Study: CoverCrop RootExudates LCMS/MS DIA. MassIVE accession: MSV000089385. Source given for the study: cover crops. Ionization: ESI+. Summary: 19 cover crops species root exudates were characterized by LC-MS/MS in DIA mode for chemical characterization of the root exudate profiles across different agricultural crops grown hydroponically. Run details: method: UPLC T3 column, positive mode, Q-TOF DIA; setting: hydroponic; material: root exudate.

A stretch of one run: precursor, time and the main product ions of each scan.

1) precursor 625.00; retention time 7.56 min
353.1725 999
354.1760 203
607.3813 171
351.1570 170
301.1790 151
300.2688 140
503.3187 99
579.3861 98
313.1801 96
211.1115 91
298.2530 89
494.2968 85
589.3706 84
399.1995 82
288.2691 81
315.1953 79
286.2536 77
201.0469 76

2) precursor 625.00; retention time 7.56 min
353.1721 999
354.1758 206
301.1793 123
351.1565 104
399.1993 81
300.2680 76
159.0807 74
313.1801 69
211.1125 67
205.0874 67
607.3796 65
189.0898 62
438.2253 59
269.1909 54
187.0751 52
503.3192 51
165.0699 50
268.2638 48

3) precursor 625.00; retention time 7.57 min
353.1722 999
354.1759 212
301.1802 100
189.0904 98
269.1905 79
399.1985 76
351.1565 74
159.0807 71
339.1215 66
195.1167 65
313.1797 63
211.1117 61
300.2682 56
187.0753 54
205.0865 53
165.0703 50
438.2250 40
115.0544 38

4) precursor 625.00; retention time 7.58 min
353.1723 999
354.1759 208
189.0908 171
269.1904 143
195.1166 105
339.1216 92
211.1120 76
399.1990 75
313.1801 70
165.0699 67
159.0804 61
351.1565 58
301.1801 58
251.1790 53
171.0802 50
128.0621 48
205.0873 46
300.2687 42

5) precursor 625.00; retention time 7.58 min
353.1726 999
354.1761 210
189.0909 203
269.1904 172
195.1168 124
339.1217 93
211.1120 88
313.1803 73
165.0700 71
351.1568 69
399.1986 62
251.1794 62
171.0805 55
128.0621 51
159.0805 51
300.2691 45
205.0875 41
301.1805 41

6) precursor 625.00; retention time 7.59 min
353.1725 999
189.0908 224
354.1761 207
269.1906 188
211.1121 138
195.1169 136
339.1217 95
351.1567 95
313.1801 77
165.0699 76
251.1791 69
171.0808 60
300.2687 53
128.0622 53
399.1987 49
159.0805 41
152.0619 40
270.1955 38

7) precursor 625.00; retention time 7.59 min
353.1722 999
211.1119 301
189.0907 223
354.1758 205
269.1904 197
351.1568 152
195.1166 141
165.0702 92
339.1218 90
313.1800 84
251.1788 74
300.2687 72
171.0807 65
128.0620 61
152.0617 54
197.0959 51
153.0694 50
212.1151 47

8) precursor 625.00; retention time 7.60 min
353.1718 999
211.1116 748
351.1564 326
189.0904 224
354.1756 202
269.1900 179
195.1164 145
212.1150 129
196.0884 105
165.0696 105
339.1216 95
300.2683 93
313.1797 88
152.0621 86
197.0950 81
153.0687 80
128.0618 65
251.1786 65

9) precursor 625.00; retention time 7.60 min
211.1119 999
353.1721 545
351.1563 438
212.1153 167
196.0883 135
189.0903 121
354.1758 103
269.1906 99
352.1599 89
152.0620 88
165.0700 86
153.0689 86
197.0949 82
195.1165 75
300.2690 72
335.1625 58
227.1066 58
339.1234 58

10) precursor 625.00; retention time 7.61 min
211.1118 999
351.1567 532
353.1719 243
212.1153 163
196.0885 140
352.1602 111
153.0697 79
152.0618 76
197.0950 72
165.0700 63
227.1067 61
265.1591 54
189.0894 51
300.2684 48
168.0926 46
335.1634 45
354.1754 43
195.1164 40

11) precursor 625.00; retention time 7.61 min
211.1118 999
351.1564 700
212.1150 157
352.1600 147
196.0884 130
353.1710 127
227.1068 76
152.0618 74
153.0691 74
197.0950 68
265.1588 63
165.0701 57
168.0925 46
300.2687 46
311.1649 44
253.1228 38
225.1274 38
211.2591 36

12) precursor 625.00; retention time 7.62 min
211.1118 999
351.1565 960
352.1600 195
212.1153 166
196.0885 132
227.1067 105
353.1705 100
265.1586 90
152.0622 83
153.0691 80
197.0949 69
165.0703 68
311.1650 62
300.2684 56
168.0922 44
253.1227 43
225.1271 40
201.0474 37

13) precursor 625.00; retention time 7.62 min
351.1564 999
211.1118 768
352.1599 204
212.1150 130
227.1070 114
196.0885 104
265.1588 95
353.1684 78
311.1647 67
152.0619 66
300.2688 65
197.0951 64
153.0690 64
165.0706 63
312.2690 41
201.0474 38
253.1220 36
128.0616 34

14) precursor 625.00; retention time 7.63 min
351.1569 999
211.1119 575
352.1599 191
227.1070 122
265.1588 102
212.1147 90
353.1679 85
300.2689 82
196.0885 75
311.1648 67
152.0626 64
197.0956 64
165.0698 59
611.3041 56
201.0467 50
312.2687 50
153.0689 49
279.0946 46

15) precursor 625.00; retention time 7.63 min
351.1565 999
211.1116 482
352.1603 199
611.3026 185
300.2687 139
227.1065 136
265.1589 122
337.1767 112
353.1679 87
279.0945 81
311.1647 78
165.0699 77
201.0467 75
312.2693 73
197.0955 70
298.2528 69
212.1151 67
152.0626 66

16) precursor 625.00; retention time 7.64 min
351.1565 999
611.3026 519
211.1112 443
337.1775 327
300.2683 222
352.1602 183
227.1076 174
612.3073 165
279.0943 134
254.1179 131
201.0464 129
265.1592 129
266.1893 124
165.0706 121
312.2690 119
353.1683 116
280.2050 109
367.1512 105

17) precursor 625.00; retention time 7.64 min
611.3026 999
351.1568 867
337.1768 690
211.1110 537
300.2678 382
612.3067 305
266.1895 284
254.1179 254
201.0468 223
279.0930 218
207.0659 214
353.1699 204
269.1904 199
312.2687 197
297.1849 191
227.1068 183
298.2523 180
341.1728 180

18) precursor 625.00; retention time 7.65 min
611.3026 999
337.1770 711
211.1113 536
351.1574 499
300.2679 398
266.1901 317
612.3072 304
353.1710 287
587.1144 270
207.0664 251
254.1178 237
341.1726 226
269.1913 215
297.1840 213
279.0938 213
201.0468 206
149.0233 197
312.2681 194

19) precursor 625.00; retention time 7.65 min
611.3035 999
337.1772 744
211.1113 642
402.3359 609
300.2684 518
353.1717 460
351.1571 458
266.1904 422
587.1155 421
207.0665 354
341.1728 338
612.3073 283
269.1904 278
149.0238 275
201.0473 266
279.0944 265
312.2685 256
297.1845 237

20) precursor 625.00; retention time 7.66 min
402.3362 999
611.3040 543
353.1721 516
211.1117 505
337.1772 436
300.2680 431
351.1566 414
587.1150 348
207.0657 304
266.1901 300
200.0831 262
403.3392 248
215.1064 242
149.0237 242
341.1724 217
333.1468 210
201.0465 199
312.2693 196

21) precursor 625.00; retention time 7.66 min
402.3367 999
353.1719 400
351.1569 360
211.1118 347
300.2685 295
403.3399 246
207.0664 212
587.1155 199
200.0826 190
611.3047 187
215.1062 177
266.1905 176
243.1020 166
337.1779 163
333.1471 161
149.0240 152
312.2693 142
536.3203 141

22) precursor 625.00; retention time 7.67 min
402.3364 999
351.1565 481
353.1717 382
211.1114 339
300.2686 274
403.3395 264
207.0665 192
536.3192 189
200.0833 187
215.1073 185
243.1021 184
587.1161 158
197.0957 145
333.1469 144
312.2693 131
201.0475 130
229.0483 128
149.0238 128

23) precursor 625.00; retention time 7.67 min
402.3366 999
351.1568 750
211.1117 505
353.1720 418
300.2687 318
312.1960 274
243.1019 252
403.3395 246
207.0665 232
536.3191 229
197.0961 207
201.0473 180
267.1760 180
215.1067 179
200.0833 175
279.0939 165
425.1776 158
313.1835 157

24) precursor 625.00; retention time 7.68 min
351.1565 999
211.1116 849
402.3364 683
312.1954 465
353.1716 358
300.2681 321
243.1020 306
197.0957 253
207.0663 217
267.1753 212
152.0620 194
399.1978 190
536.3182 186
279.0942 184
313.1854 182
225.0910 179
153.0696 179
352.1596 179

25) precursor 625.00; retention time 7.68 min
211.1118 999
351.1566 877
312.1952 536
402.3369 298
399.1958 297
197.0957 260
243.1021 258
300.2690 258
196.0888 255
301.2159 221
353.1715 203
153.0696 198
152.0618 189
207.0662 181
201.0474 172
381.1736 166
352.1611 165
212.1151 163

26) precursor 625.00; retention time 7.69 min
211.1118 999
351.1566 626
312.1956 451
399.1960 355
301.2161 347
329.1368 265
381.1727 247
196.0882 243
243.1018 212
153.0694 197
300.2685 196
197.0954 188
425.1375 182
152.0624 180
313.1906 166
212.1153 163
298.1808 156
267.1756 137

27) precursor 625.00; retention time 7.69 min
211.1118 999
329.1361 663
301.2162 492
351.1566 490
399.1960 487
312.1955 384
381.1726 337
196.0888 260
105.0337 259
153.0694 237
298.1808 234
425.1371 232
197.0954 221
243.1018 203
152.0622 199
300.2693 177
212.1152 157
128.0621 152

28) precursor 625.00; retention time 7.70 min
329.1362 999
211.1118 668
399.1964 475
301.2161 419
105.0336 379
381.1728 285
351.1565 271
312.1954 208
298.1805 198
153.0692 192
425.1369 183
330.1400 180
197.0958 170
152.0619 164
196.0881 160
243.1016 158
141.0698 147
128.0620 138

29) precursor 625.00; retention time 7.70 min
329.1360 999
105.0337 370
211.1118 319
399.1969 309
301.2163 251
493.3422 203
330.1395 184
381.1727 170
153.0694 142
351.1568 126
141.0701 123
298.1806 115
197.0956 113
152.0620 113
128.0623 109
154.0768 108
77.0389 103
169.1010 102

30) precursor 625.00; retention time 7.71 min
329.1361 999
105.0336 389
493.3416 337
399.1975 222
330.1396 181
211.1118 177
301.2161 159
153.0694 129
141.0697 121
494.3453 114
77.0388 109
381.1734 108
154.0771 108
169.1013 104
128.0619 103
152.0619 102
197.0959 88
351.1563 88

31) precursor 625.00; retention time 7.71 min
329.1364 999
493.3419 493
105.0336 407
330.1395 205
399.1978 185
494.3453 158
141.0701 137
153.0693 125
154.0771 117
77.0388 115
301.2160 111
211.1118 111
128.0622 107
169.1012 106
152.0618 98
197.0963 83
351.1563 76
381.1729 76

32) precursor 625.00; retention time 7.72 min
329.1363 999
493.3421 555
105.0337 441
330.1393 203
494.3453 175
399.1981 165
141.0701 136
153.0695 131
154.0771 123
77.0388 119
169.1011 114
128.0622 110
152.0619 94
197.0964 81
115.0546 77
351.1568 75
211.1116 72
301.2161 70

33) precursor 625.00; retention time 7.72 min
329.1360 999
493.3420 568
105.0336 445
330.1391 198
399.1985 196
494.3452 187
141.0700 147
153.0694 135
154.0771 128
77.0386 122
169.1008 118
128.0620 116
152.0619 102
115.0544 81
197.0959 79
351.1562 78
227.0641 75
211.1117 73

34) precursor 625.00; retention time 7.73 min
329.1364 999
493.3423 521
105.0338 440
399.1986 290
330.1394 192
494.3456 166
141.0703 147
153.0697 136
77.0388 127
169.1012 125
154.0772 124
128.0621 118
152.0622 99
197.0960 81
115.0545 81
227.0642 78
351.1568 75
211.1121 68

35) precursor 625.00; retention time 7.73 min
329.1361 999
399.1983 519
493.3415 439
105.0337 420
330.1392 179
141.0699 148
153.0693 135
494.3452 134
128.0619 126
154.0770 126
169.1011 123
77.0388 115
152.0619 106
400.2021 94
115.0545 86
197.0964 86
165.0698 84
211.1116 84

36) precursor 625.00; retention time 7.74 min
399.1988 999
329.1361 961
105.0337 426
493.3420 360
209.0965 246
165.0700 218
227.1068 203
400.2029 179
141.0702 176
330.1397 171
153.0696 164
154.0769 144
169.1011 142
215.1069 141
128.0619 139
295.1696 128
152.0619 119
166.0768 119

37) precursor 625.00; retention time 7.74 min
399.1986 999
329.1361 474
209.0961 436
165.0700 339
227.1070 337
200.0832 314
335.1617 292
215.1066 262
166.0767 215
295.1697 212
105.0336 211
185.0607 181
400.2020 180
493.3418 170
210.1020 134
141.0699 125
153.0693 121
128.0621 119

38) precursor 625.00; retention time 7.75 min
399.1988 999
200.0834 990
335.1617 921
209.0963 742
215.1069 669
165.0701 560
185.0601 537
227.1071 508
295.1694 364
166.0769 364
210.1020 226
329.1363 212
336.1654 206
400.2025 188
128.0621 173
201.0869 145
153.0698 129
194.0729 127

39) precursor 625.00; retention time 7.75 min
335.1621 999
215.1071 665
185.0599 628
200.0835 506
209.0963 499
399.1989 399
165.0700 390
227.1071 311
166.0769 251
336.1654 242
295.1697 240
128.0619 159
210.1019 149
216.1104 112
194.0728 87
186.0632 83
199.0755 79
153.0695 78

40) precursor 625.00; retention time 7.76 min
200.0838 999
335.1624 906
215.1073 676
185.0601 543
209.0962 396
165.0699 318
227.1069 217
166.0768 206
128.0620 206
295.1694 191
399.1988 188
336.1673 148
216.1102 135
210.1016 119
199.0755 117
201.0882 115
493.3421 87
157.0648 82

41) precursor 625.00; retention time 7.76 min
200.0831 999
335.1619 954
185.0598 606
215.1079 434
209.0964 196
336.1657 183
128.0621 173
165.0701 161
201.0877 124
166.0768 103
216.1104 100
199.0757 100
227.1072 96
295.1696 93
157.0650 72
129.0691 67
186.0628 66
399.1991 59

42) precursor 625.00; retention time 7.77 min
200.0835 999
335.1622 812
185.0598 582
215.1069 433
336.1663 161
128.0621 139
201.0871 128
209.0965 95
199.0757 81
165.0700 80
186.0634 63
157.0651 59
129.0691 53
216.1099 53
166.0771 51
295.1698 46
127.0545 46
227.1070 44

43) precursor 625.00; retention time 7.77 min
200.0835 999
335.1621 680
185.0600 615
215.1072 378
201.0872 142
336.1653 125
128.0622 117
199.0757 69
186.0631 68
157.0651 51
216.1106 51
209.0965 46
129.0689 45
165.0702 44
127.0545 39
184.0524 29
197.0964 29
166.0769 26

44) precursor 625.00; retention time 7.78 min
200.0833 999
335.1617 641
185.0598 592
215.1071 391
336.1658 125
201.0869 123
128.0622 101
186.0633 70
199.0758 60
216.1095 50
157.0650 43
129.0690 39
127.0543 34
197.0964 26
184.0522 25
209.0964 24
165.0701 24
154.0774 21

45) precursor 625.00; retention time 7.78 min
200.0833 999
335.1619 665
185.0600 572
215.1071 412
201.0872 135
336.1654 118
128.0621 91
186.0642 69
216.1105 56
199.0757 54
157.0650 38
129.0690 35
127.0545 30
197.0964 23
184.0525 23

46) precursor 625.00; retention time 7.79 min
200.0833 999
335.1613 671
185.0599 589
215.1068 435
201.0873 125
336.1652 124
128.0620 78
186.0632 57
216.1095 53
199.0755 44
157.0650 34
129.0688 29
127.0543 26
197.0963 21

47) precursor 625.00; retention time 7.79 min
200.0831 999
335.1621 819
185.0597 536
215.1077 278
336.1648 140
201.0872 123
128.0621 73
186.0639 59
216.1105 54
199.0758 41
157.0650 30
129.0693 30
127.0543 25
197.0964 21

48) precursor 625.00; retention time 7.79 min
200.0836 999
335.1621 484
215.1071 339
185.0599 290
201.0864 119
336.1651 113
128.0621 76
216.1101 57
199.0760 37
186.0632 36
129.0689 32
329.1369 31
351.1561 29
399.1990 28
127.0544 27
157.0647 26
153.0698 22
197.0962 21

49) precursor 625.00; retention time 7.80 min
335.1616 999
200.0834 944
215.1069 683
185.0600 493
336.1651 195
351.1566 187
329.1364 180
128.0622 157
399.1992 141
201.0875 140
216.1100 95
129.0694 81
155.0855 76
153.0697 64
211.1076 63
327.1424 63
199.0760 62
186.0633 59

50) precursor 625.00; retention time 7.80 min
335.1601 999
200.0834 920
215.1068 713
351.1569 576
329.1366 529
185.0602 471
399.1989 381
128.0622 238
155.0854 203
336.1644 192
327.1420 188
105.0340 169
201.0880 163
129.0699 154
299.1279 146
153.0697 143
211.1096 143
352.1613 113

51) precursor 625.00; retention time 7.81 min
351.1566 999
329.1366 904
399.1986 671
200.0834 638
335.1595 598
215.1062 513
299.1292 382
155.0853 363
185.0601 333
327.1422 332
128.0619 285
105.0336 283
129.0694 230
153.0695 229
211.1102 219
407.1824 211
352.1603 197
300.2688 185

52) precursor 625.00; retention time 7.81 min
351.1563 999
329.1364 878
399.1983 672
299.1281 389
155.0856 344
327.1426 328
200.0832 314
215.1056 298
335.1615 298
105.0335 292
407.1825 287
128.0618 241
211.1112 236
153.0695 222
299.1661 218
300.2680 209
129.0693 209
299.1452 204

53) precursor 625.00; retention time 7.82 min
351.1563 999
329.1367 853
399.1985 698
299.1273 398
155.0851 353
407.1823 342
327.1430 315
299.1653 293
299.1448 291
211.1116 284
105.0339 275
200.0832 273
215.1050 266
300.2683 266
295.1319 251
153.0698 249
128.0618 247
335.1614 231

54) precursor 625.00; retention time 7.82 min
351.1563 999
399.1990 772
329.1371 766
299.1651 508
295.1320 498
289.1147 487
299.1265 461
300.2693 430
211.1112 421
407.1828 384
155.0851 365
353.1717 365
299.1460 353
327.1450 329
128.0619 322
215.1057 310
335.1626 304
279.0947 299

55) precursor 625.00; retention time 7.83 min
294.1861 999
351.1570 992
295.1320 940
289.1150 927
211.1122 861
299.1646 764
399.1996 695
300.2687 691
329.1376 675
353.1722 579
567.2736 539
312.2688 521
207.0661 507
279.0945 502
215.1049 497
201.0469 480
165.0703 450
299.1272 441

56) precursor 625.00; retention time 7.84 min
294.1859 999
211.1117 610
289.1148 483
295.1319 470
351.1571 361
353.1721 346
300.2689 329
295.1833 300
312.2681 278
207.0670 258
567.2725 256
201.0469 254
299.1654 254
279.0941 239
314.2843 231
215.1028 228
128.0624 202
399.1992 200

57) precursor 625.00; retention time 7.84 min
294.1855 999
211.1121 585
353.1724 351
289.1148 295
295.1324 285
351.1568 273
295.1848 261
300.2684 220
312.2683 168
394.2741 158
567.2740 150
201.0476 148
279.0940 143
376.2635 140
242.1543 135
314.2838 135
128.0626 134
165.0706 131

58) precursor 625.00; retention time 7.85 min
294.1856 999
211.1119 694
353.1726 541
351.1569 351
394.2738 286
295.1862 269
289.1148 215
295.1316 212
300.2687 193
376.2636 175
201.0470 169
312.2696 161
279.0943 145
196.0883 139
153.0693 137
152.0627 128
329.1378 127
311.1653 126

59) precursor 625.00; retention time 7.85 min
294.1860 999
353.1724 974
211.1121 937
351.1569 543
394.2745 490
295.1855 255
329.1375 253
295.1324 220
196.0885 216
153.0696 213
289.1148 201
311.1667 201
300.2692 201
152.0621 184
354.1770 184
376.2643 178
527.3267 174
212.1148 172

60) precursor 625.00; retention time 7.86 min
353.1721 999
211.1123 753
294.1857 528
351.1568 480
394.2739 431
329.1365 330
527.3273 254
310.1807 246
153.0697 212
354.1759 199
311.1690 187
196.0888 177
155.0853 175
152.0623 153
128.0622 148
295.1850 139
115.0543 134
300.2684 133

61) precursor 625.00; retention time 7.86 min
353.1719 999
211.1118 580
310.1797 543
351.1566 419
329.1360 389
394.2738 350
527.3262 291
294.1855 261
311.1750 235
264.1747 230
354.1754 201
155.0852 200
153.0692 197
196.0889 163
227.0972 163
297.1847 150
128.0622 149
609.1569 146

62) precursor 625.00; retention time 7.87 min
310.1802 999
353.1719 803
264.1747 426
329.1363 380
211.1117 378
311.1797 290
351.1567 283
227.0955 260
527.3260 241
297.1852 211
394.2733 199
292.1698 198
195.1036 184
332.1619 174
153.0697 170
155.0852 163
196.0933 161
354.1755 160

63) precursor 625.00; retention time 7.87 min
310.1806 999
264.1749 449
353.1723 361
311.1827 266
227.0952 251
292.1700 209
332.1624 202
329.1363 195
195.1041 188
211.1121 168
297.1852 147
194.0971 142
265.1778 113
351.1568 112
236.1076 103
196.1098 99
527.3267 93
609.1587 87

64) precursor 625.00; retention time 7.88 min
310.1807 999
264.1747 519
227.0946 278
311.1834 274
292.1696 249
332.1620 231
195.1040 205
353.1722 176
194.0967 163
360.2686 138
297.1851 132
265.1775 116
236.1073 116
329.1362 112
196.1101 107
345.2448 101
211.1117 97
224.1071 81

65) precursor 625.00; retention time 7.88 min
310.1809 999
264.1746 583
227.0945 313
311.1833 290
292.1696 283
332.1619 270
195.1039 232
360.2683 228
194.0966 178
345.2446 159
236.1073 131
265.1778 131
196.1101 125
297.1852 110
353.1718 90
224.1072 88
399.1985 85
211.1113 71

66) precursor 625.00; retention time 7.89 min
310.1812 999
264.1746 600
227.0945 319
360.2686 296
311.1834 294
292.1697 293
332.1621 282
195.1040 243
345.2451 209
194.0965 186
236.1071 138
196.1103 131
265.1778 131
224.1073 88
297.1850 84
399.1988 82
361.2718 77
609.1575 77

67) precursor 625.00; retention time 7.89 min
310.1809 999
264.1745 591
360.2683 323
227.0943 315
311.1832 287
292.1694 278
332.1619 263
195.1038 245
345.2447 223
194.0964 184
236.1071 135
196.1102 126
265.1779 125
409.1826 107
609.1569 94
224.1072 87
361.2718 84
563.3757 80

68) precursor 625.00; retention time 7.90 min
310.1808 999
264.1747 549
360.2684 302
227.0946 290
292.1698 260
311.1835 256
321.1460 237
195.1042 225
345.2448 213
332.1621 207
409.1827 184
194.0964 171
609.1570 123
236.1075 115
265.1775 113
563.3761 110
196.1107 109
361.2718 81

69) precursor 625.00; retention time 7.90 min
310.1805 999
321.1461 764
264.1747 513
409.1831 307
227.0950 267
360.2685 261
292.1697 220
311.1836 220
195.1043 213
345.2450 179
299.1644 177
609.1573 177
563.3762 173
194.0965 166
322.1495 154
332.1623 149
265.1776 109
196.1105 105

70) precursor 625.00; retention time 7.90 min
321.1448 999
310.1801 736
299.1642 439
264.1745 407
409.1826 369
563.3760 236
227.0958 217
609.1575 190
322.1506 182
195.1044 177
360.2682 174
353.1720 159
292.1696 154
311.1829 147
194.0959 134
345.2445 112
209.0964 110
300.1678 89

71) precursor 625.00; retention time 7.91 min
321.1458 999
299.1642 331
322.1523 217
310.1803 181
409.1827 148
563.3761 133
264.1747 131
353.1718 86
609.1569 77
227.0972 71
300.1679 68
195.1053 62
209.0961 62
211.0760 55
194.0959 45
619.3026 40
292.1697 39
311.1826 37

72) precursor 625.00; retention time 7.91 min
321.1461 999
299.1638 270
322.1498 162
563.3756 98
409.1826 66
310.1799 59
264.1744 58
353.1721 56
300.1675 54
211.0758 47
609.1570 41
619.3022 40
209.0962 37
227.0984 32
195.1059 31
564.3784 27
305.1715 26
194.0962 21

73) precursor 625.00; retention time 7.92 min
321.1460 999
299.1646 224
322.1503 174
563.3766 81
300.1679 44
211.0757 37
619.3030 37
353.1725 35
409.1835 33
264.1749 29
609.1580 25
310.1805 25
564.3804 23
209.0965 22
305.1720 21

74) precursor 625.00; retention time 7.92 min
321.1462 999
299.1644 213
322.1500 158
563.3759 90
300.1680 43
619.3033 35
211.0756 34
409.1831 30
353.1725 27
564.3794 24
609.1578 22
283.1693 20
305.1720 20
